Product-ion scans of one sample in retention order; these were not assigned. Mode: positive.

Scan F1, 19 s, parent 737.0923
{116.0701 / 17%, 540.0050 / 3%, 622.0285 / 100%, 623.0322 / 12%}

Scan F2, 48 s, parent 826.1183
{188.0699 / 27%, 189.0729 / 5%, 205.0956 / 9%, 622.0292 / 100%, 623.0314 / 13%}

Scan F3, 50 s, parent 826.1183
{188.0697 / 28%, 189.0746 / 3%, 205.0969 / 8%, 540.0084 / 2%, 622.0284 / 100%, 623.0306 / 12%}

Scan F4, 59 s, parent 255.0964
{80.0514 / 9%, 108.0802 / 8%, 119.0732 / 6%, 120.0795 / 100%, 121.0857 / 12%, 123.0892 / 6%, 132.0706 / 6%, 139.0165 / 6%, 140.9793 / 6%, 145.0904 / 6%, 146.0729 / 7%, 148.0350 / 6%, 148.0702 / 10%, 154.1560 / 8%, 163.0223 / 6%, 164.0682 / 48%, 178.1212 / 7%, 190.0865 / 8%, 191.0785 / 35%, 193.0333 / 7%, 202.0179 / 7%, 202.0556 / 8%, 204.9510 / 7%, 211.0933 / 6%, 224.1758 / 8%, 230.0574 / 7%, 231.0828 / 6%, 238.0813 / 6%}

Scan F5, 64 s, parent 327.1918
{86.0965 / 8%, 103.0616 / 8%, 110.0697 / 11%, 116.0709 / 6%, 116.9969 / 5%, 119.0843 / 6%, 123.0906 / 14%, 137.0611 / 7%, 151.0873 / 17%, 151.1135 / 6%, 152.0934 / 11%, 169.0807 / 6%, 170.0841 / 7%, 182.0723 / 8%, 189.0642 / 5%, 189.1172 / 7%, 196.9072 / 6%, 201.1090 / 5%, 209.1070 / 5%, 213.1209 / 8%, 215.0868 / 7%, 236.9255 / 6%, 237.1370 / 5%, 245.0838 / 6%, 250.9762 / 5%, 260.0827 / 5%, 265.1557 / 6%, 327.1897 / 100%}

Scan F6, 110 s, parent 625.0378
{331.9548 / 3%, 393.9734 / 5%, 413.9785 / 2%, 415.9748 / 2%, 455.9883 / 3%, 475.9935 / 5%, 477.9889 / 5%, 540.0081 / 15%, 541.0100 / 4%, 558.0174 / 5%, 622.0294 / 100%, 623.0323 / 36%}

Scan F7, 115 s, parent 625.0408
{331.9548 / 3%, 393.9709 / 5%, 413.9783 / 2%, 455.9893 / 3%, 475.9929 / 3%, 477.9883 / 6%, 540.0058 / 14%, 541.0091 / 4%, 558.0173 / 5%, 622.0291 / 100%, 623.0317 / 35%}

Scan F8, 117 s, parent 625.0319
{393.9716 / 4%, 455.9875 / 3%, 475.9924 / 4%, 477.9894 / 5%, 540.0064 / 14%, 541.0062 / 4%, 558.0159 / 4%, 622.0286 / 100%, 623.0317 / 33%}

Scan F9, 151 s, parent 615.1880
{111.0716 / 5%, 116.0178 / 6%, 147.0720 / 4%, 173.0903 / 5%, 179.0918 / 6%, 188.0706 / 4%, 213.1190 / 5%, 253.1007 / 5%, 279.0875 / 12%, 283.1238 / 5%, 301.0732 / 37%, 302.0697 / 5%, 304.0710 / 4%, 309.0889 / 5%, 337.1055 / 100%, 337.2643 / 5%, 338.1079 / 20%, 343.0857 / 4%, 372.0055 / 5%, 390.0826 / 4%, 406.9854 / 5%, 443.1853 / 7%, 448.1259 / 5%, 475.2566 / 5%, 506.2522 / 5%, 569.2098 / 5%, 598.2387 / 4%, 607.2967 / 5%}

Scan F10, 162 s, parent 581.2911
{88.0247 / 4%, 95.0475 / 4%, 98.0635 / 5%, 123.1178 / 4%, 130.0502 / 5%, 160.0907 / 5%, 184.1736 / 7%, 194.1055 / 6%, 210.1234 / 5%, 219.0545 / 4%, 243.1019 / 4%, 276.0939 / 4%, 302.1578 / 4%, 302.1965 / 8%, 326.0812 / 4%, 338.1398 / 4%, 376.2528 / 4%, 408.1945 / 4%, 441.3452 / 11%, 444.1656 / 4%, 452.1157 / 4%, 453.1799 / 4%, 457.1243 / 4%, 501.3341 / 100%, 502.3357 / 33%, 503.3319 / 12%, 539.2483 / 6%, 581.2922 / 29%}

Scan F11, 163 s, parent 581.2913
{86.0971 / 3%, 102.0920 / 22%, 118.0648 / 6%, 125.0356 / 3%, 141.1441 / 3%, 142.9395 / 3%, 158.1085 / 3%, 176.1057 / 4%, 203.0649 / 4%, 225.1307 / 3%, 288.1129 / 4%, 303.2096 / 4%, 338.1073 / 3%, 364.2279 / 3%, 380.1006 / 3%, 388.1125 / 5%, 421.0915 / 3%, 424.3203 / 3%, 435.2080 / 3%, 496.6894 / 3%, 501.3363 / 100%, 502.3439 / 20%, 503.3358 / 14%, 504.3495 / 7%, 523.6526 / 4%, 546.1754 / 4%, 573.6609 / 4%, 581.2905 / 30%}

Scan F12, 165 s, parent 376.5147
{80.0522 / 4%, 82.0684 / 5%, 120.9940 / 4%, 130.0697 / 5%, 145.0757 / 3%, 167.0201 / 6%, 168.0783 / 6%, 170.0676 / 3%, 172.0887 / 19%, 173.9755 / 3%, 190.1230 / 4%, 198.9813 / 4%, 199.0637 / 4%, 200.0792 / 4%, 205.1074 / 4%, 216.0773 / 17%, 217.0809 / 4%, 228.0654 / 5%, 231.1532 / 4%, 243.0876 / 100%, 244.0874 / 14%, 245.0746 / 4%, 276.1161 / 4%, 279.0712 / 3%, 306.1950 / 3%, 314.1582 / 3%, 359.1389 / 4%, 367.1552 / 5%}

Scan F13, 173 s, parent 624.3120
{393.9712 / 3%, 455.9858 / 3%, 475.9940 / 3%, 477.9883 / 6%, 540.0056 / 13%, 558.0175 / 5%, 622.0288 / 100%}

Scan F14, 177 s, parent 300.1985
{99.0432 / 28%, 102.0924 / 73%, 115.0773 / 7%, 121.1046 / 9%, 123.1167 / 20%, 128.1087 / 11%, 130.1369 / 8%, 131.0319 / 9%, 133.0518 / 6%, 139.0227 / 9%, 142.9654 / 7%, 145.0499 / 36%, 146.0590 / 7%, 152.9481 / 8%, 174.1393 / 8%, 189.0930 / 6%, 193.1412 / 7%, 202.1076 / 100%, 216.1228 / 43%, 221.0782 / 7%, 234.0413 / 7%, 234.1737 / 8%, 237.0860 / 8%, 243.0782 / 7%, 256.1462 / 7%, 257.0671 / 16%, 259.1596 / 7%, 276.8823 / 8%}

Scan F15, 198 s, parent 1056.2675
{96.0864 / 3%, 261.1269 / 3%, 282.1439 / 3%, 348.0838 / 14%, 349.0980 / 5%, 374.0622 / 4%, 390.0414 / 15%, 408.0523 / 100%, 409.0575 / 17%, 410.0513 / 7%, 552.0966 / 33%, 553.1024 / 6%, 554.0884 / 7%, 555.0947 / 4%, 570.1165 / 4%, 714.1530 / 33%, 715.1564 / 8%, 716.1636 / 4%, 732.1548 / 13%, 733.1533 / 6%, 733.1947 / 4%, 858.2267 / 3%, 876.2069 / 30%, 877.2084 / 10%, 878.1964 / 4%, 1038.2720 / 11%, 1039.2520 / 5%, 1056.2684 / 45%}

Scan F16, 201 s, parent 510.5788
{98.0279 / 70%, 110.0642 / 54%, 140.0227 / 60%, 140.0833 / 54%, 147.0821 / 85%, 152.0572 / 55%, 164.0814 / 54%, 205.9924 / 60%, 229.0271 / 58%, 235.1108 / 54%, 280.1307 / 70%, 297.1341 / 60%, 338.1017 / 61%, 340.9969 / 59%, 348.0867 / 60%, 350.1331 / 55%, 351.1012 / 54%, 364.1137 / 54%, 368.6691 / 74%, 374.0588 / 97%, 374.0880 / 61%, 390.0995 / 100%, 394.2148 / 57%, 466.1476 / 72%, 474.7493 / 60%, 483.1250 / 55%, 484.7131 / 56%, 493.2559 / 62%}

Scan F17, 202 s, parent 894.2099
{348.0864 / 17%, 374.0629 / 5%, 390.0428 / 10%, 391.0418 / 2%, 408.0541 / 100%, 409.0550 / 21%, 410.0581 / 4%, 552.0933 / 17%, 553.1000 / 7%, 570.1057 / 3%, 714.1458 / 14%, 715.1468 / 3%, 876.1989 / 6%, 877.1988 / 3%, 894.2106 / 35%}

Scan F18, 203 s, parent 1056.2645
{374.0667 / 5%, 390.0439 / 46%, 391.0452 / 3%, 392.0485 / 2%, 408.0532 / 17%, 409.0602 / 4%, 534.0848 / 36%, 535.0889 / 8%, 536.0754 / 2%, 552.0915 / 32%, 553.0947 / 10%, 554.0972 / 3%, 570.1060 / 3%, 696.1423 / 7%, 714.1467 / 100%, 715.1539 / 35%, 716.1510 / 11%, 717.1412 / 3%, 876.2054 / 36%, 877.2035 / 15%, 878.1970 / 6%, 1038.2463 / 9%, 1039.2415 / 4%, 1040.2837 / 3%, 1056.2638 / 62%}

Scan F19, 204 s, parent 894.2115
{103.0378 / 5%, 132.0633 / 4%, 226.0800 / 5%, 348.0854 / 16%, 374.0636 / 9%, 385.2234 / 4%, 390.0428 / 16%, 407.1313 / 4%, 408.0540 / 100%, 409.0549 / 30%, 410.0607 / 4%, 429.0994 / 4%, 543.2403 / 4%, 552.0895 / 20%, 553.0952 / 4%, 560.1215 / 4%, 572.1293 / 4%, 572.8569 / 4%, 620.7167 / 5%, 638.0832 / 4%, 665.0741 / 4%, 692.6237 / 4%, 714.1484 / 15%, 715.1542 / 6%, 874.0062 / 4%, 876.2058 / 9%, 877.3134 / 7%, 894.2030 / 24%}

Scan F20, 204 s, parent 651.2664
{141.0746 / 10%, 147.0755 / 6%, 212.0371 / 7%, 238.1599 / 6%, 239.1137 / 6%, 243.1059 / 8%, 249.0880 / 6%, 261.1202 / 18%, 273.1221 / 10%, 287.1364 / 9%, 303.1350 / 38%, 317.9829 / 7%, 319.1342 / 10%, 321.0583 / 7%, 321.1458 / 100%, 322.1465 / 16%, 323.1519 / 6%, 329.1472 / 6%, 337.1090 / 7%, 354.1430 / 6%, 390.9397 / 6%, 406.1857 / 7%, 434.3600 / 6%, 444.2770 / 10%, 490.2566 / 6%, 500.2292 / 8%, 524.3006 / 7%, 622.0305 / 15%}

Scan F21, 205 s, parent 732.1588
{341.1151 / 2%, 348.0875 / 30%, 349.0911 / 6%, 374.0666 / 10%, 375.0749 / 3%, 390.0410 / 13%, 391.0477 / 4%, 408.0525 / 100%, 409.0588 / 21%, 410.0627 / 5%, 552.0900 / 5%, 553.0916 / 2%, 732.1558 / 14%}

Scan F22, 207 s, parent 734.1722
{127.0408 / 2%, 348.0865 / 42%, 349.0867 / 10%, 374.0655 / 8%, 375.0650 / 4%, 390.0414 / 10%, 391.0427 / 4%, 392.0458 / 2%, 403.1846 / 5%, 408.0533 / 100%, 409.0572 / 23%, 410.0490 / 9%, 552.0900 / 4%, 622.0410 / 4%, 732.1564 / 12%, 734.1679 / 20%}

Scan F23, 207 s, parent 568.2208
{182.0960 / 3%, 196.1123 / 14%, 197.1180 / 100%, 198.1213 / 11%, 199.1250 / 2%}

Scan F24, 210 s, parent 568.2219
{196.1118 / 13%, 197.1181 / 100%, 198.1218 / 14%}

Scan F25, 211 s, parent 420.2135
{98.9542 / 4%, 112.1107 / 16%, 145.0777 / 4%, 146.0951 / 100%, 147.1006 / 25%, 157.0693 / 4%, 157.0889 / 5%, 188.1439 / 7%, 200.0682 / 4%, 203.0019 / 5%, 216.1232 / 4%, 243.0191 / 4%, 259.1817 / 16%, 260.1661 / 4%, 261.1317 / 6%, 274.1613 / 4%, 290.1045 / 4%, 295.1379 / 4%, 307.1305 / 10%, 323.9348 / 4%, 347.2653 / 4%, 356.2322 / 5%, 370.1857 / 4%, 374.0647 / 5%, 378.1468 / 4%, 394.1650 / 5%, 402.0403 / 5%, 418.2130 / 4%}

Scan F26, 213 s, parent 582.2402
{110.0687 / 3%, 167.1209 / 2%, 182.0991 / 2%, 196.1120 / 3%, 197.1163 / 20%, 198.1215 / 3%, 210.1273 / 11%, 211.1336 / 100%, 212.1371 / 14%, 216.1272 / 4%, 442.1874 / 2%, 456.2705 / 4%, 558.0183 / 2%}

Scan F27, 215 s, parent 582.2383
{197.1222 / 3%, 210.1276 / 12%, 211.1337 / 100%, 212.1364 / 14%}

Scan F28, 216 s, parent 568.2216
{196.1115 / 12%, 197.1180 / 100%, 198.1223 / 15%}

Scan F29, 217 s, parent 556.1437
{110.0739 / 4%, 121.1003 / 4%, 165.1075 / 4%, 186.1037 / 4%, 198.1119 / 4%, 202.0839 / 4%, 205.1258 / 4%, 221.1340 / 4%, 231.1312 / 4%, 280.1197 / 4%, 311.9370 / 4%, 337.1024 / 4%, 348.0872 / 42%, 349.0863 / 15%, 363.1262 / 4%, 368.0913 / 4%, 374.0683 / 78%, 375.0688 / 16%, 392.0777 / 71%, 393.0785 / 23%, 426.1026 / 4%, 494.1042 / 4%, 495.2336 / 4%, 536.1296 / 3%, 540.1976 / 4%, 554.1281 / 27%, 554.2205 / 5%, 556.1446 / 100%}

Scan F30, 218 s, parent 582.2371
{183.1021 / 4%, 197.1164 / 4%, 198.1229 / 2%, 210.1273 / 13%, 211.1334 / 100%, 212.1361 / 22%}

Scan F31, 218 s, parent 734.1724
{86.0965 / 6%, 143.0161 / 8%, 214.0879 / 6%, 312.0465 / 5%, 335.1055 / 5%, 348.0853 / 42%, 349.0963 / 8%, 350.0934 / 6%, 369.2173 / 7%, 374.0656 / 41%, 375.0701 / 10%, 390.0449 / 91%, 391.0503 / 23%, 408.0540 / 100%, 409.0585 / 27%, 458.1593 / 8%, 534.0691 / 5%, 534.1042 / 5%, 535.0885 / 5%, 552.0989 / 38%, 553.1022 / 15%, 573.7484 / 6%, 622.0295 / 14%, 629.2902 / 6%, 714.1472 / 26%, 715.1570 / 6%, 732.1609 / 31%, 734.1768 / 40%}

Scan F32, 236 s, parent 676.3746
{136.0793 / 15%, 167.1187 / 13%, 175.1161 / 15%, 186.0887 / 6%, 187.1421 / 9%, 192.1001 / 7%, 215.1447 / 8%, 233.1260 / 29%, 261.1239 / 27%, 265.1195 / 11%, 314.2143 / 7%, 318.1499 / 8%, 332.1964 / 9%, 344.1539 / 7%, 354.2114 / 29%, 355.2088 / 9%, 358.1771 / 8%, 362.1722 / 18%, 371.2492 / 11%, 431.2322 / 6%, 457.2550 / 9%, 475.2559 / 15%, 501.2826 / 12%, 518.3179 / 7%, 572.2966 / 10%, 627.8364 / 9%, 628.3411 / 7%, 676.3740 / 100%}

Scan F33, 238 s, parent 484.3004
{110.0721 / 12%, 112.0829 / 6%, 138.0923 / 4%, 156.0767 / 13%, 157.0792 / 4%, 157.1180 / 6%, 158.0937 / 4%, 166.0769 / 9%, 182.0977 / 45%, 183.1026 / 100%, 185.1335 / 4%, 197.1247 / 5%, 199.0986 / 13%, 200.0641 / 5%, 211.1321 / 6%, 221.0706 / 5%, 265.0474 / 5%, 271.1481 / 6%, 272.1307 / 5%, 349.1739 / 7%, 356.1810 / 4%, 367.2154 / 5%, 368.2292 / 5%, 438.2861 / 7%, 439.2784 / 8%, 453.2208 / 6%, 482.2906 / 6%, 484.3047 / 35%}

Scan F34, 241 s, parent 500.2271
{196.1122 / 11%, 197.1180 / 100%, 198.1217 / 14%, 213.1146 / 3%}

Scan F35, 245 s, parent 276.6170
{122.0634 / 3%, 131.0711 / 4%, 137.0534 / 5%, 144.9748 / 3%, 145.1053 / 4%, 147.0759 / 3%, 149.0220 / 9%, 153.0691 / 5%, 157.0905 / 4%, 161.0437 / 4%, 168.0780 / 4%, 182.0937 / 15%, 183.1030 / 100%, 184.1016 / 7%, 193.1166 / 4%, 194.0952 / 4%, 196.0992 / 4%, 197.1168 / 39%, 198.1167 / 5%, 199.1329 / 3%, 211.1224 / 5%, 214.1198 / 3%, 234.1317 / 4%, 243.1163 / 4%, 272.1366 / 3%, 273.0612 / 3%}

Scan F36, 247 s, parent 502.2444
{196.1119 / 10%, 197.1180 / 100%, 198.1219 / 14%}

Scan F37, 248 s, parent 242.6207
{91.0584 / 6%, 97.0604 / 5%, 106.0762 / 4%, 107.0788 / 6%, 116.0604 / 4%, 141.0606 / 4%, 144.0468 / 4%, 159.0514 / 4%, 161.0813 / 4%, 162.0582 / 4%, 164.0762 / 4%, 166.0741 / 8%, 167.0340 / 5%, 167.0817 / 7%, 168.0766 / 4%, 170.0586 / 7%, 173.0093 / 4%, 175.0207 / 4%, 180.0752 / 4%, 182.0943 / 14%, 183.1026 / 100%, 184.1105 / 13%, 196.0713 / 3%, 199.0748 / 10%, 210.0523 / 4%, 216.9988 / 4%, 222.0963 / 4%, 223.0891 / 4%}

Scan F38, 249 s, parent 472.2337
{182.0962 / 12%, 183.1022 / 100%, 184.1058 / 13%}

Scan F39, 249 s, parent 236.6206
{94.0629 / 5%, 103.0537 / 3%, 117.0623 / 5%, 128.0517 / 4%, 131.0724 / 3%, 140.0524 / 3%, 142.0717 / 3%, 146.0563 / 5%, 147.0694 / 2%, 156.0892 / 3%, 165.0686 / 14%, 166.0756 / 26%, 167.0818 / 13%, 167.1126 / 3%, 169.0705 / 4%, 169.0913 / 3%, 176.0561 / 3%, 181.0877 / 7%, 181.2164 / 3%, 182.0963 / 20%, 183.1023 / 100%, 184.1060 / 22%, 188.0424 / 3%, 190.0480 / 3%, 197.0536 / 3%, 199.0729 / 29%, 200.0694 / 3%, 215.0900 / 4%}

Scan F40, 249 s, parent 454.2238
{91.0521 / 7%, 161.0599 / 7%, 181.1270 / 6%, 182.0935 / 7%, 183.1021 / 100%, 191.0194 / 7%, 197.1177 / 7%, 206.0477 / 7%, 215.1423 / 7%, 221.1155 / 6%, 251.0941 / 6%, 259.1700 / 8%, 275.1371 / 8%, 278.0858 / 7%, 283.0227 / 6%, 285.0798 / 7%, 300.1727 / 6%, 316.1101 / 9%, 319.2477 / 6%, 325.1662 / 6%, 351.1818 / 13%, 352.1922 / 9%, 357.2052 / 6%, 369.1788 / 12%, 370.2019 / 9%, 375.7147 / 7%, 405.2907 / 19%, 446.7198 / 8%}

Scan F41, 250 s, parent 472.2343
{182.0963 / 12%, 183.1022 / 100%, 184.1057 / 12%}

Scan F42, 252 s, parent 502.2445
{183.1042 / 2%, 196.1116 / 11%, 197.1181 / 100%, 198.1211 / 11%, 213.1131 / 10%, 272.1279 / 7%, 273.1292 / 2%}

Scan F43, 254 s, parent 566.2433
{197.1180 / 4%, 210.1282 / 11%, 211.1341 / 100%, 212.1371 / 19%}

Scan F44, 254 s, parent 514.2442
{197.1180 / 8%, 210.1279 / 12%, 211.1342 / 100%, 212.1367 / 15%, 514.2436 / 3%}

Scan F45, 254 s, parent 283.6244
{91.0529 / 4%, 93.0684 / 4%, 98.0536 / 4%, 104.0596 / 3%, 114.1260 / 3%, 119.0721 / 4%, 120.0798 / 4%, 130.0646 / 5%, 134.0996 / 5%, 150.9879 / 4%, 156.0930 / 3%, 158.1089 / 4%, 159.0744 / 4%, 168.0326 / 5%, 172.0656 / 3%, 174.0901 / 5%, 183.1021 / 6%, 186.1299 / 4%, 187.1095 / 3%, 196.1139 / 17%, 197.1184 / 100%, 198.1244 / 10%, 211.1326 / 14%, 212.1408 / 5%, 213.9907 / 4%, 225.9591 / 3%, 230.1604 / 4%, 232.1322 / 3%}

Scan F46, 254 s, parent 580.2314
{86.0987 / 2%, 107.0504 / 2%, 120.0826 / 2%, 195.1053 / 3%, 210.1285 / 10%, 211.1345 / 100%, 212.1370 / 13%, 277.0708 / 4%, 317.1528 / 2%, 335.0976 / 2%, 417.2408 / 2%, 438.2301 / 3%, 444.2915 / 4%, 551.2378 / 2%}

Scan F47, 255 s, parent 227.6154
{90.0471 / 7%, 91.0565 / 6%, 98.9748 / 5%, 105.0332 / 6%, 116.0532 / 10%, 144.0444 / 10%, 144.0782 / 7%, 146.0585 / 6%, 153.0639 / 6%, 166.0750 / 35%, 167.0817 / 17%, 169.0027 / 5%, 169.0614 / 5%, 169.0835 / 5%, 171.0823 / 7%, 171.9997 / 5%, 181.0861 / 6%, 181.1267 / 5%, 182.0917 / 5%, 183.1022 / 100%, 184.1067 / 10%, 185.0319 / 7%, 197.0611 / 5%, 199.0739 / 20%, 201.0061 / 5%, 201.1106 / 6%, 218.1027 / 6%, 223.0962 / 5%}

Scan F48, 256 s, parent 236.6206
{92.0550 / 3%, 116.0492 / 3%, 144.0448 / 6%, 146.0593 / 4%, 158.0577 / 2%, 165.0685 / 3%, 166.0757 / 14%, 167.0781 / 4%, 172.0405 / 10%, 181.0874 / 5%, 182.0960 / 20%, 183.1027 / 100%, 184.1061 / 23%, 185.1095 / 3%, 199.0737 / 9%, 200.0758 / 3%}

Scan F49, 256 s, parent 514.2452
{196.1104 / 3%, 197.1185 / 13%, 210.1270 / 10%, 211.1337 / 100%, 212.1369 / 13%}

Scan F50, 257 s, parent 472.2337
{182.0961 / 11%, 183.1023 / 100%, 184.1061 / 12%}

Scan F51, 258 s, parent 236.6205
{102.9710 / 4%, 103.0578 / 3%, 105.0319 / 27%, 106.0370 / 3%, 116.0492 / 8%, 128.9559 / 3%, 130.0623 / 3%, 134.0565 / 3%, 136.9503 / 3%, 143.0822 / 3%, 144.0482 / 3%, 145.0483 / 5%, 146.0566 / 5%, 149.0090 / 3%, 157.0830 / 3%, 165.0719 / 4%, 166.0754 / 27%, 167.0787 / 5%, 168.0777 / 4%, 172.0383 / 14%, 175.0597 / 3%, 181.0874 / 7%, 182.0966 / 26%, 183.1020 / 100%, 184.1052 / 11%, 199.0712 / 8%, 200.0702 / 4%, 202.1388 / 3%}

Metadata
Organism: Mus musculus
Instrument: impact
This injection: material: caecum tissue; health: healthy; extract: methanol-water (1:1); method: C18 RP-UHPLC, Bruker Maxis Impact, positive ESI
Study: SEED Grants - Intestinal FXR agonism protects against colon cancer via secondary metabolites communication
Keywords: SEED Grants, Mouse, GNPS, Metabolomics
